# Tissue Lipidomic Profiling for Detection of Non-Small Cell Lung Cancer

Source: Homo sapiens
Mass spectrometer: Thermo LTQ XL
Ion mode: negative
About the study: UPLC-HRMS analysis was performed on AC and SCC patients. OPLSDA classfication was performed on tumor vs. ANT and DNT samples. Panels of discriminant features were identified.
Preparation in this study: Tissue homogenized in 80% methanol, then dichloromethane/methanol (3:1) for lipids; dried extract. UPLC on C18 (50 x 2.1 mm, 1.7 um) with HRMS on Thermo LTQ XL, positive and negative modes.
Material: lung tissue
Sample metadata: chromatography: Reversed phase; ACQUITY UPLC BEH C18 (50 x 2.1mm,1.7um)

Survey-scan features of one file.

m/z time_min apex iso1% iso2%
375.2307 1.27 2.3e5 - -
381.0847 1.27 2.3e5 - -
622.3369 1.27 2.2e5 - -
782.4009 1.27 2.1e5 - -
279.0530 1.27 2.0e5 - -
475.3185 1.27 1.9e5 - -
577.3336 1.27 1.7e5 - -
904.5223 1.27 1.7e5 - -
848.4522 1.27 1.5e5 - -
145.0396 1.27 1.4e5 - -
246.1246 1.27 1.3e5 - -
513.1729 1.27 1.2e5 - -
749.3894 1.27 1.2e5 - -
302.0519 1.27 1.2e5 - -
865.4902 1.27 1.0e5 - -
292.0725 1.27 9.9e4 - -
217.0157 1.27 9.0e4 - -
177.0297 1.27 8.8e4 - -
552.3669 1.31 5.1e5 37 -
1029.5048 1.31 3.7e5 - -
818.4383 1.31 3.5e5 - -
694.4306 1.31 3.0e5 - -
922.5337 1.31 2.9e5 55 -
390.3016 1.31 2.8e5 - -
913.4758 1.31 2.8e5 54 -
778.4010 1.31 2.6e5 64 -
698.3804 1.31 2.4e5 - -
146.0236 1.31 1.2e5 - -
497.2793 1.34 5.8e5 - -
545.3600 1.34 2.9e5 - -
529.3291 1.34 1.9e5 - -
725.3893 1.34 1.9e5 - -
444.3120 1.34 1.7e5 - -
134.8934 1.34 1.5e5 - -
342.1125 1.34 1.2e5 - -
575.2955 1.38 6.1e5 25 -
906.5381 1.38 2.7e5 - -
155.1430 1.38 2.2e5 - -
396.2364 1.38 1.7e5 - -
388.1180 1.38 1.3e5 - -
226.8008 1.41 3.4e5 - -
650.3683 1.41 2.9e5 - -
652.3818 1.41 2.3e5 - -
603.2915 1.41 1.7e5 - -
316.7392 1.41 1.6e5 - -
260.9833 1.41 1.2e5 - -
603.3269 1.43 7.7e5 38 -
890.5420 1.43 2.8e5 - -
178.9769 1.43 1.8e5 - -
174.0301 1.43 9.0e4 - -
206.9721 1.45 1.9e5 - -
979.5052 1.45 1.5e5 - -
763.4041 1.47 4.8e5 - -
406.2964 1.47 4.7e5 - -
744.4464 1.47 1.5e5 - -
837.4425 1.48 8.1e5 - -
519.3204 1.48 7.3e5 25 -
318.2208 1.48 7.1e5 - -
817.4883 1.48 4.6e5 - -
344.2365 1.48 4.5e5 - -
406.2425 1.48 4.3e5 - -
694.3847 1.48 3.7e5 66 -
448.3073 1.48 3.0e5 - -
688.3839 1.48 2.3e5 - -
642.3617 1.48 2.2e5 - -
475.2427 1.48 1.9e5 - -
425.3276 1.52 8.9e5 - -
278.2125 1.52 8.8e5 - -
423.3597 1.52 7.8e5 - -
269.2122 1.52 7.7e5 - -
684.3638 1.52 7.1e5 - -
792.4229 1.52 6.9e5 49 -
264.1969 1.52 6.6e5 - -
305.2599 1.52 6.4e5 - -
866.4561 1.52 6.1e5 65 -
594.3413 1.52 6.1e5 - -
576.3306 1.52 5.9e5 - -
390.2686 1.52 5.9e5 - -
638.3833 1.52 5.5e5 42 -
562.3519 1.52 5.5e5 - -
954.5088 1.52 5.5e5 - -
353.2007 1.52 4.8e5 - -
134.0164 1.52 4.7e5 - -
328.2496 1.52 4.6e5 - -
354.2652 1.52 4.6e5 - -
903.4899 1.52 4.1e5 - -
841.4889 1.52 4.1e5 - -
157.0509 1.52 4.0e5 - -
489.3342 1.52 3.9e5 - -
294.1800 1.52 3.9e5 - -
810.4330 1.52 3.9e5 - -
488.3147 1.52 3.7e5 - -
846.4711 1.52 3.3e5 - -
832.4582 1.52 3.2e5 - -
794.4370 1.52 3.2e5 - -
586.3509 1.52 3.2e5 - -
505.2997 1.52 2.9e5 - -
356.2269 1.52 2.9e5 - -
332.2234 1.52 2.8e5 - -
808.4165 1.52 2.7e5 - -
301.2387 1.52 2.7e5 - -
248.0821 1.52 2.7e5 - -
580.3636 1.52 2.6e5 - -
194.0464 1.52 1.9e5 - -
500.2786 1.55 9.2e5 - -
720.4083 1.55 8.3e5 - -
111.0074 1.55 7.4e5 - -
825.4953 1.55 7.2e5 - -
503.3261 1.55 7.2e5 - -
278.0929 1.55 7.1e5 - -
575.3709 1.55 7.0e5 55 -
139.0059 1.55 6.5e5 - -
457.3439 1.55 6.4e5 - -
568.3405 1.55 5.1e5 - -
409.2738 1.55 5.1e5 - -
135.0297 1.55 4.9e5 - -
860.4934 1.55 4.8e5 - -
818.4375 1.55 4.7e5 - -
604.3625 1.55 4.7e5 - -
564.3305 1.55 4.6e5 - -
875.5099 1.55 4.3e5 - -
615.3796 1.55 4.1e5 - -
438.2889 1.55 4.1e5 - -
590.3470 1.55 4.1e5 - -
382.2426 1.55 3.9e5 - -
562.3322 1.55 3.8e5 - -
588.3683 1.55 3.7e5 - -
620.3569 1.55 3.7e5 - -
672.3886 1.55 3.6e5 - -
154.9975 1.55 3.4e5 - -
387.2657 1.55 3.4e5 - -
968.5250 1.55 3.4e5 - -
905.5051 1.55 3.3e5 - -
447.2139 1.55 3.2e5 - -
622.3731 1.55 3.1e5 - -
594.3782 1.55 3.0e5 - -
236.1050 1.55 3.0e5 - -
716.4157 1.55 2.9e5 - -
961.4961 1.55 2.7e5 - -
419.3171 1.55 2.5e5 - -
880.4764 1.55 2.5e5 - -
1050.5666 1.55 2.5e5 - -
850.4635 1.55 2.4e5 - -
302.2127 1.55 2.2e5 - -
463.3438 1.55 2.1e5 - -
307.0672 1.55 2.0e5 - -
870.5193 1.55 2.0e5 - -
842.4853 1.58 9.0e5 - -
146.0447 1.58 7.7e5 - -
329.2486 1.58 7.5e5 - -
158.9744 1.58 7.3e5 - -
616.3619 1.58 6.9e5 - -
361.2499 1.58 6.7e5 - -
827.5063 1.58 6.4e5 - -
422.2915 1.58 6.4e5 - -
340.1300 1.58 6.0e5 - -
656.3948 1.58 5.9e5 - -
283.2639 1.58 5.8e5 - -
966.5097 1.58 5.8e5 - -
852.4751 1.58 5.5e5 56 -
309.1744 1.58 5.5e5 - -
207.0675 1.58 5.1e5 - -
151.0601 1.58 4.9e5 - -
906.4973 1.58 4.8e5 47 -
873.4925 1.58 4.7e5 72 -
853.5204 1.58 4.7e5 - -
898.4866 1.58 4.6e5 - -
110.9839 1.58 4.4e5 - -
433.3324 1.58 4.4e5 - -
295.2277 1.58 4.3e5 - -
352.2132 1.58 4.3e5 - -
783.4834 1.58 4.3e5 - -
538.3136 1.58 4.2e5 - -
888.4855 1.58 4.2e5 - -
636.3883 1.58 4.1e5 - -
796.4521 1.58 3.9e5 - -
443.3016 1.58 3.9e5 - -
770.4372 1.58 3.8e5 - -
921.5017 1.58 3.8e5 - -
994.5428 1.58 3.8e5 - -
813.5121 1.58 3.8e5 - -
706.3930 1.58 3.7e5 - -
969.5442 1.58 3.7e5 - -
322.0832 1.58 3.6e5 - -
297.1530 1.58 3.5e5 - -
493.2993 1.58 3.5e5 - -
836.4477 1.58 3.5e5 - -
295.0841 1.58 3.4e5 - -
423.2940 1.58 3.3e5 - -
970.5062 1.58 3.2e5 - -
437.2686 1.58 3.2e5 - -
108.0190 1.58 3.1e5 - -
492.3095 1.58 3.0e5 - -
334.2391 1.58 2.8e5 - -
143.0353 1.58 2.7e5 - -
495.3151 1.58 2.7e5 - -
1101.5541 1.58 2.6e5 - -
162.0299 1.58 2.6e5 - -
319.2275 1.58 2.5e5 - -
167.0353 1.58 2.4e5 - -
